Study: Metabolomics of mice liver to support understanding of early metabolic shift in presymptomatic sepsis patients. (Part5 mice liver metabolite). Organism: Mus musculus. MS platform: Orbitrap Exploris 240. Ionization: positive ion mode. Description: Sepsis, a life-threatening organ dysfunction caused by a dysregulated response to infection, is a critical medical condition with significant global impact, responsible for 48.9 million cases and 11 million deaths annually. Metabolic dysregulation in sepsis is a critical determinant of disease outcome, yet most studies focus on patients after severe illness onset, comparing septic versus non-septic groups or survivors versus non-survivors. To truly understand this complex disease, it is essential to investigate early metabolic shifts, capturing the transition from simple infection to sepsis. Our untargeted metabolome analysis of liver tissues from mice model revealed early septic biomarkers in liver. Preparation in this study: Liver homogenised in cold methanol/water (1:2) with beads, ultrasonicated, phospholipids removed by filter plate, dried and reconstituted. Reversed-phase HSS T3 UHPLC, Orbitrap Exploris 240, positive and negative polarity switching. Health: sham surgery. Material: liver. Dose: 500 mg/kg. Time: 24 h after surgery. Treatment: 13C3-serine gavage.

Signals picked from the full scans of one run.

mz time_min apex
360.188 4.58 5.7e5
252.169 4.58 3.5e5
335.139 4.58 1.9e5
104.071 4.59 1.6e6
229.118 4.59 7.4e5
351.716 4.59 3.7e5
297.108 4.59 3.6e5
290.135 4.59 3.5e5
197.090 4.59 3.3e5
272.124 4.59 1.9e5
347.229 4.59 1.8e5
143.081 4.59 1.7e5
344.147 4.60 1.5e6
283.129 4.60 1.2e6
262.140 4.60 9.9e5
86.096 4.60 8.7e5
319.161 4.60 3.3e5
215.139 4.60 2.5e5
282.143 4.60 2.1e5
511.128 4.61 1.0e6
468.220 4.61 4.0e5
283.033 4.61 3.4e5
345.002 4.61 2.9e5
133.050 4.61 2.6e5
444.926 4.61 1.7e5
243.077 4.61 1.6e5
350.181 4.62 1.6e6
292.144 4.62 9.3e5
90.055 4.62 6.9e5
277.103 4.62 4.9e5
150.058 4.62 4.6e5
219.098 4.62 3.6e5
217.118 4.62 3.0e5
241.080 4.62 2.8e5
130.050 4.62 2.8e5
402.246 4.62 2.0e5
222.656 4.63 5.7e5
278.117 4.64 1.4e6
232.129 4.64 7.7e5
214.119 4.64 5.7e5
215.103 4.64 5.6e5
331.234 4.64 3.4e5
260.106 4.64 2.9e5
261.090 4.64 2.5e5
287.669 4.66 4.5e5
86.060 4.66 1.9e5
338.075 4.67 1.0e6
288.659 4.67 6.9e5
576.310 4.67 5.2e5
112.051 4.67 3.5e5
373.256 4.67 3.2e5
196.181 4.67 2.6e5
69.045 4.68 4.0e5
282.142 4.68 3.3e5
495.256 4.68 3.0e5
147.076 4.68 2.4e5
383.138 4.68 2.4e5
243.134 4.68 2.2e5
586.848 4.68 1.9e5
210.112 4.68 1.7e5
89.964 4.69 3.2e5
235.129 4.69 2.8e5
204.134 4.69 2.7e5
359.204 4.69 1.8e5
303.166 4.70 5.7e5
265.085 4.70 2.8e5
291.648 4.70 2.8e5
582.288 4.70 1.8e5
202.004 4.71 2.2e5
325.148 4.71 1.9e5
260.197 4.72 1.1e6
80.049 4.72 1.1e6
307.025 4.72 9.4e5
347.028 4.72 3.2e5
306.166 4.72 3.0e5
200.131 4.72 2.4e5
79.042 4.72 2.3e5
345.028 4.72 2.2e5
240.991 4.72 1.8e5
222.980 4.72 1.8e5
215.139 4.73 1.6e6
344.189 4.73 3.1e5
90.055 4.73 2.0e5
279.137 4.73 1.9e5
250.144 4.73 1.6e5
251.106 4.75 1.1e6
416.220 4.75 2.5e5
420.202 4.75 2.0e5
258.174 4.75 2.0e5
343.209 4.75 2.0e5
416.261 4.75 1.9e5
86.096 4.76 8.8e5
269.161 4.76 2.5e5
255.132 4.76 1.8e5
318.166 4.76 1.8e5
219.712 4.77 1.1e6
443.801 4.77 9.9e5
267.134 4.77 9.7e5
500.319 4.77 3.4e5
492.273 4.77 1.6e5
